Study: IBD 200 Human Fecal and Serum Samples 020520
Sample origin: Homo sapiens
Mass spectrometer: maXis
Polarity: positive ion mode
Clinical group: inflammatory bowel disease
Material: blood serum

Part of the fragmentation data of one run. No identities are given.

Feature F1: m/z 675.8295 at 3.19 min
102.0543 83
117.0649 66
145.0603 183
175.1204 113
187.0714 68
274.1033 167
400.1489 67
410.1323 67
421.1662 69
428.1399 127
445.2505 399
446.1518 294
446.2497 87
565.2269 98
574.2933 404
575.2062 144
575.2959 171
593.2196 162
603.7858 79
645.3333 999
646.3375 249
666.8138 140

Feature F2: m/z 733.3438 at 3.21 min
175.1176 127
187.0709 249
203.0659 164
242.0763 176
274.1059 104
361.1328 185
389.1302 523
445.2506 636
446.1537 141
446.2549 183
543.1703 118
561.1753 169
574.2946 420
575.2971 181
632.3025 173
632.8046 196
644.0097 150
645.3334 999
646.3338 301
708.2484 205
724.3303 220
724.8271 105

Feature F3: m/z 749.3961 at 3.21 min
120.0807 274
129.0536 199
175.1094 219
201.0861 330
233.1633 726
234.1694 265
258.1060 278
261.1602 641
262.1624 219
289.1496 355
332.1977 584
333.2036 255
400.1776 221
418.1912 999
419.1928 279
433.2427 451
461.2419 533
471.2231 215
489.2300 969
490.2342 335
575.2806 248
632.3073 217

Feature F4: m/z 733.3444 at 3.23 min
175.0715 109
187.0721 177
203.0639 115
242.0782 220
260.0904 133
361.1362 216
371.1207 99
389.1311 378
445.2519 693
446.2543 160
543.1664 102
561.1801 286
574.2934 523
575.2953 154
632.2992 139
632.8021 155
644.0106 363
645.3323 999
646.3335 325
708.2501 240
724.3291 205
724.8226 236

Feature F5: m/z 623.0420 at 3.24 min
331.9515 70
351.9602 50
393.9705 119
413.9760 114
415.9733 95
455.9889 181
457.9861 74
475.9928 152
477.9886 306
540.0048 999
541.0090 115
558.0182 267

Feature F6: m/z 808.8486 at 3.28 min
313.1104 344
354.0678 236
388.2227 172
445.2069 179
445.2503 601
446.2304 150
446.2610 167
540.1475 407
574.3005 488
575.2903 174
644.0159 270
645.3298 999
646.3204 201
706.8080 140
712.1846 201
716.3042 209
751.3315 140
758.4174 378
759.8499 726
760.3464 439
761.2654 164
761.3607 289

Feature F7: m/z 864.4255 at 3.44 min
235.1051 179
258.1122 160
263.1029 917
289.1519 357
314.1718 232
376.1865 999
377.1951 336
400.1840 198
418.1942 957
419.1948 234
447.2226 717
489.2293 740
490.2348 218
548.2696 251
576.2642 809
577.2739 314
602.3198 230
633.2924 283
690.3139 302
691.3082 241
747.3336 336
846.3958 297

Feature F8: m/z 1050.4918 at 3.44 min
302.0986 103
418.1906 294
433.2040 143
471.2201 155
489.2281 788
490.2386 229
544.2467 219
562.2489 268
602.3174 180
615.2751 217
616.2703 101
633.2875 701
744.3129 308
762.3285 999
763.3367 231
819.3436 172
876.3785 251
877.3887 120
933.3968 123
1014.4598 144
1032.4664 228
1033.4646 103

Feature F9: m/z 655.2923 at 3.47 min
72.0820 276
102.0564 186
118.0865 586
129.1022 251
157.0948 141
172.0698 353
175.1073 999
203.0673 193
232.1281 297
260.0877 162
271.1419 132
289.1497 968
354.1749 196
389.1310 249
400.1814 175
418.1937 722
446.1509 176
471.2242 183
489.2293 904
490.2310 220
561.1776 330
602.3212 173

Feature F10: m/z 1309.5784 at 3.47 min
489.2336 24
602.3237 18
749.3813 19
803.3274 21
821.3251 30
892.3657 41
893.3895 19
921.4302 21
1021.4146 35
1022.4134 20
1023.4186 16
1067.6979 12
1136.4686 16
1192.4719 19
1194.4590 12
1291.5544 30
1309.5593 999

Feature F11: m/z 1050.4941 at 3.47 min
489.2377 646
490.2376 694
544.2419 688
562.2610 402
584.3223 359
633.3013 828
744.3203 670
762.3207 999
763.3393 408
820.3488 536
934.3978 451

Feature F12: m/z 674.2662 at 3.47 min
573.2296 488
587.2034 356
616.7488 999
617.2181 356
624.7278 528
625.2203 752
625.7244 373
667.2580 373
